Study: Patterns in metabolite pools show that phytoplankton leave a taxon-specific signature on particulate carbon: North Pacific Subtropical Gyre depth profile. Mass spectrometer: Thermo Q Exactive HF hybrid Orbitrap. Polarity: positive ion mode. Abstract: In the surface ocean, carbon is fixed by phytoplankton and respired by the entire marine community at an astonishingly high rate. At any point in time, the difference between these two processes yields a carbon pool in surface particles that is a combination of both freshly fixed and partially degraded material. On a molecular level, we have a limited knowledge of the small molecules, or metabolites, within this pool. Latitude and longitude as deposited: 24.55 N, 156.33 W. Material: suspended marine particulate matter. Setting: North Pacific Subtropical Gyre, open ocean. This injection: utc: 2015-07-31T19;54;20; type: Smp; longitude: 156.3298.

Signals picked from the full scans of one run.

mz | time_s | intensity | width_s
188.563 | 462 | 1.5e5 | 2
371.222 | 462 | 1.0e5 | 2
399.217 | 462 | 9.5e4 | 2
289.631 | 462 | 6.4e4 | 2
302.233 | 463 | 1.2e5 | 3
209.077 | 463 | 1.1e5 | 10
127.039 | 464 | 1.9e5 | 2
316.227 | 465 | 1.5e5 | 3
109.524 | 465 | 4.9e4 | 2
319.054 | 465 | 2.9e5 | 4
278.027 | 465 | 2.5e5 | 4
167.549 | 465 | 1.6e5 | 4
189.060 | 465 | 1.6e5 | 4
282.076 | 465 | 1.4e5 | 2
370.067 | 465 | 9.8e4 | 4
382.244 | 465 | 8.6e4 | 12
209.573 | 465 | 8.0e4 | 3
190.058 | 465 | 7.4e4 | 4
197.046 | 465 | 6.2e4 | 4
266.101 | 465 | 4.7e4 | 2
294.000 | 465 | 2.1e5 | 4
339.069 | 465 | 1.3e5 | 4
450.249 | 465 | 9.7e4 | 3
195.050 | 465 | 9.6e4 | 4
433.223 | 465 | 9.2e4 | 3
131.035 | 465 | 7.1e4 | 5
360.118 | 465 | 7.0e4 | 2
275.088 | 465 | 6.6e4 | 3
380.095 | 465 | 6.4e4 | 4
216.561 | 465 | 5.5e4 | 4
210.572 | 465 | 4.3e4 | 3
180.073 | 466 | 2.3e5 | 4
195.550 | 466 | 1.3e5 | 4
175.535 | 466 | 7.0e4 | 3
415.212 | 466 | 5.0e4 | 2
200.586 | 466 | 3.9e4 | 3
361.165 | 466 | 4.3e4 | 2
141.047 | 466 | 2.7e5 | 2
289.144 | 466 | 1.1e5 | 2
127.050 | 466 | 6.9e4 | 9
145.050 | 466 | 5.5e4 | 2
137.065 | 466 | 4.7e4 | 2
95.050 | 467 | 3.9e5 | 18
216.096 | 467 | 6.9e4 | 16
94.546 | 467 | 9.5e4 | 7
131.035 | 468 | 7.4e4 | 2
589.303 | 468 | 1.0e5 | 3
185.154 | 468 | 4.5e4 | 4
357.169 | 468 | 3.9e4 | 3
141.047 | 469 | 3.3e5 | 3
111.044 | 469 | 3.2e5 | 1
113.060 | 469 | 2.7e5 | 3
129.055 | 469 | 2.3e5 | 2
231.116 | 469 | 2.1e5 | 1
115.039 | 469 | 1.7e5 | 2
99.045 | 469 | 1.5e5 | 2
126.055 | 469 | 1.1e5 | 1
145.050 | 469 | 8.8e4 | 1
96.045 | 469 | 7.7e4 | 1
110.060 | 469 | 7.6e4 | 1
104.071 | 469 | 7.2e4 | 3
213.018 | 469 | 7.0e4 | 3
186.076 | 469 | 4.4e4 | 5
132.102 | 469 | 4.3e4 | 3
183.140 | 469 | 4.0e4 | 6
287.149 | 469 | 7.1e4 | 3
309.131 | 470 | 4.7e5 | 3
304.176 | 470 | 2.6e5 | 3
332.207 | 470 | 1.5e5 | 3
293.157 | 470 | 7.4e4 | 3
387.199 | 470 | 4.1e4 | 11
156.991 | 470 | 1.6e5 | 6
216.095 | 471 | 5.4e4 | 5
198.011 | 471 | 2.4e5 | 414
225.055 | 471 | 8.2e4 | 3
265.104 | 474 | 2.6e5 | 3
195.123 | 474 | 1.9e5 | 5
287.086 | 475 | 4.8e4 | 3
433.223 | 475 | 7.7e4 | 4
208.597 | 475 | 5.8e4 | 2
255.159 | 476 | 5.1e5 | 3
300.217 | 476 | 1.5e5 | 3
272.186 | 476 | 1.0e5 | 3
314.233 | 476 | 7.4e4 | 3
375.290 | 476 | 4.4e4 | 4
195.138 | 476 | 4.2e4 | 5
141.047 | 476 | 2.2e5 | 1
127.039 | 476 | 2.0e5 | 2
156.991 | 476 | 1.7e5 | 3
111.541 | 476 | 8.2e4 | 30
131.035 | 476 | 7.8e4 | 4
322.243 | 476 | 5.7e4 | 4
111.044 | 476 | 4.7e4 | 2
184.037 | 476 | 4.2e4 | 258
195.123 | 476 | 1.8e5 | 5
289.249 | 477 | 3.0e5 | 3
348.202 | 477 | 1.9e5 | 2
353.157 | 477 | 1.4e5 | 3
376.233 | 477 | 3.9e4 | 2
266.173 | 477 | 1.9e5 | 2
470.333 | 477 | 1.2e5 | 6
250.199 | 477 | 7.0e4 | 2
317.211 | 477 | 5.0e4 | 4
358.175 | 478 | 9.9e4 | 2
131.035 | 478 | 7.7e4 | 2
156.991 | 479 | 1.6e5 | 4
196.597 | 479 | 7.5e4 | 3
231.159 | 479 | 5.2e4 | 3
269.147 | 480 | 6.4e4 | 3
247.165 | 480 | 5.6e4 | 3
95.050 | 480 | 3.8e5 | 6
127.039 | 480 | 3.1e5 | 1
195.123 | 480 | 1.8e5 | 5
213.018 | 480 | 9.7e4 | 3
126.055 | 480 | 5.9e4 | 1
110.060 | 480 | 5.3e4 | 1
183.140 | 480 | 4.2e4 | 6
304.690 | 481 | 1.4e5 | 294
177.055 | 481 | 1.8e5 | 3
190.050 | 481 | 1.2e5 | 4
156.991 | 482 | 1.6e5 | 2
223.097 | 482 | 1.8e5 | 4
131.035 | 483 | 8.2e4 | 3
188.564 | 484 | 1.7e5 | 20
181.048 | 486 | 9.7e4 | 326
433.222 | 486 | 6.4e5 | 3
450.249 | 486 | 3.3e5 | 3
167.999 | 486 | 1.1e5 | 466
297.628 | 486 | 1.0e5 | 3
301.180 | 486 | 5.4e4 | 3
305.615 | 486 | 5.2e4 | 2
434.218 | 486 | 4.4e4 | 3
195.123 | 486 | 1.3e5 | 3
311.185 | 486 | 1.0e5 | 3
331.190 | 486 | 7.5e4 | 3
393.191 | 486 | 4.7e4 | 3
95.050 | 487 | 3.5e5 | 7
209.043 | 487 | 8.3e4 | 366
111.021 | 488 | 3.8e5 | 40
131.035 | 488 | 7.5e4 | 5
347.149 | 488 | 5.0e4 | 2
195.123 | 488 | 1.7e5 | 8
179.107 | 488 | 5.0e4 | 37
216.096 | 489 | 6.7e4 | 33
305.192 | 489 | 5.8e4 | 231
349.201 | 489 | 3.9e4 | 3
94.546 | 490 | 9.0e4 | 14
424.327 | 490 | 4.1e4 | 5
156.991 | 490 | 1.7e5 | 14
131.035 | 491 | 9.2e4 | 5
346.295 | 492 | 4.4e4 | 2
331.248 | 492 | 4.1e4 | 5
95.050 | 493 | 2.8e5 | 3
255.159 | 493 | 5.5e4 | 3
277.107 | 494 | 3.2e5 | 2
347.186 | 495 | 9.9e4 | 3
260.555 | 496 | 1.0e5 | 2
225.196 | 497 | 4.6e5 | 20
95.050 | 497 | 2.5e5 | 4
281.117 | 497 | 5.9e4 | 3
195.123 | 497 | 1.4e5 | 3
156.991 | 498 | 1.6e5 | 2
94.547 | 498 | 7.6e4 | 8
277.180 | 498 | 5.0e4 | 3
433.223 | 498 | 5.2e4 | 6
195.123 | 500 | 1.2e5 | 2
109.524 | 500 | 4.5e4 | 3
95.050 | 501 | 1.7e5 | 3
156.991 | 501 | 1.5e5 | 2
94.546 | 501 | 7.7e4 | 7
195.123 | 502 | 1.2e5 | 2
156.991 | 503 | 1.6e5 | 7
358.274 | 503 | 7.3e4 | 3
344.259 | 504 | 4.5e4 | 3
94.546 | 504 | 9.0e4 | 11
109.524 | 504 | 4.6e4 | 3
95.050 | 505 | 2.4e5 | 5
214.943 | 505 | 4.6e4 | 272
223.163 | 505 | 2.2e5 | 20
195.123 | 505 | 1.3e5 | 3
116.053 | 505 | 1.0e5 | 19
183.140 | 505 | 6.9e4 | 2
250.178 | 505 | 4.4e4 | 8
228.196 | 506 | 3.9e5 | 8
315.159 | 506 | 2.3e5 | 3
131.035 | 506 | 8.0e4 | 4
273.254 | 506 | 6.7e4 | 8
238.597 | 506 | 5.4e4 | 3
217.122 | 506 | 5.4e4 | 3
235.133 | 506 | 4.8e4 | 3
367.212 | 506 | 4.6e4 | 3
385.222 | 506 | 3.9e4 | 3
195.123 | 507 | 1.6e5 | 2
127.039 | 507 | 2.4e5 | 1
141.047 | 507 | 1.5e5 | 1
111.044 | 507 | 5.7e4 | 2
156.991 | 509 | 1.6e5 | 6
195.123 | 509 | 1.3e5 | 2
131.035 | 510 | 7.6e4 | 3
136.062 | 511 | 6.0e5 | 1
